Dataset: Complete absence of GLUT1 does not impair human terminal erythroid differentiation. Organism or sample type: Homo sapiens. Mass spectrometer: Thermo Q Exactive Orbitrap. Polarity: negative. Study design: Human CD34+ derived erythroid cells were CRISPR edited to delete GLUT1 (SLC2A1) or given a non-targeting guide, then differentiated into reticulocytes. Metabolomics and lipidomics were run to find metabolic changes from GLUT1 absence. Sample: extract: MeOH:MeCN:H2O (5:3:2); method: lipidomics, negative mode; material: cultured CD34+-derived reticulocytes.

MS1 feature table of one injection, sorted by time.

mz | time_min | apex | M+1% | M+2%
771.444 | 2.44 | 8.8e4 | 52 | -
723.389 | 2.44 | 5.9e4 | - | -
737.424 | 2.44 | 5.8e4 | - | -
706.419 | 2.44 | 4.7e4 | - | -
325.275 | 2.44 | 4.5e4 | - | -
443.302 | 2.44 | 4.3e4 | - | -
806.433 | 2.44 | 4.2e4 | - | -
634.373 | 2.44 | 4.2e4 | - | -
718.394 | 2.44 | 3.6e4 | 50 | -
748.441 | 2.44 | 2.3e4 | - | -
610.372 | 2.45 | 1.6e5 | 29 | -
507.311 | 2.45 | 1.6e5 | - | -
481.332 | 2.45 | 1.4e5 | 25 | -
608.357 | 2.45 | 1.1e5 | 35 | -
630.378 | 2.45 | 9.8e4 | 42 | -
633.321 | 2.45 | 8.4e4 | - | -
419.280 | 2.45 | 6.7e4 | - | -
696.409 | 2.45 | 6.5e4 | - | -
766.402 | 2.45 | 6.3e4 | 37 | -
680.414 | 2.45 | 5.2e4 | - | -
511.304 | 2.45 | 4.8e4 | - | -
703.406 | 2.45 | 4.7e4 | - | -
564.330 | 2.45 | 3.0e4 | - | -
610.314 | 2.45 | 2.1e4 | - | -
620.357 | 2.45 | 1.9e4 | - | -
764.472 | 2.45 | 1.8e4 | - | -
249.892 | 2.45 | 1.5e4 | - | -
653.406 | 2.45 | 1.7e5 | - | -
648.352 | 2.45 | 4.9e4 | - | -
725.388 | 2.45 | 4.6e4 | 52 | -
524.351 | 2.46 | 1.4e5 | - | -
576.331 | 2.46 | 9.0e4 | 31 | -
664.420 | 2.46 | 8.9e4 | 41 | -
225.025 | 2.46 | 8.6e4 | - | -
465.337 | 2.46 | 5.8e4 | - | -
546.401 | 2.46 | 4.5e4 | - | -
240.058 | 2.46 | 4.0e4 | - | -
241.056 | 2.46 | 3.5e4 | - | -
265.217 | 2.46 | 3.2e4 | - | -
464.314 | 2.46 | 2.2e4 | - | -
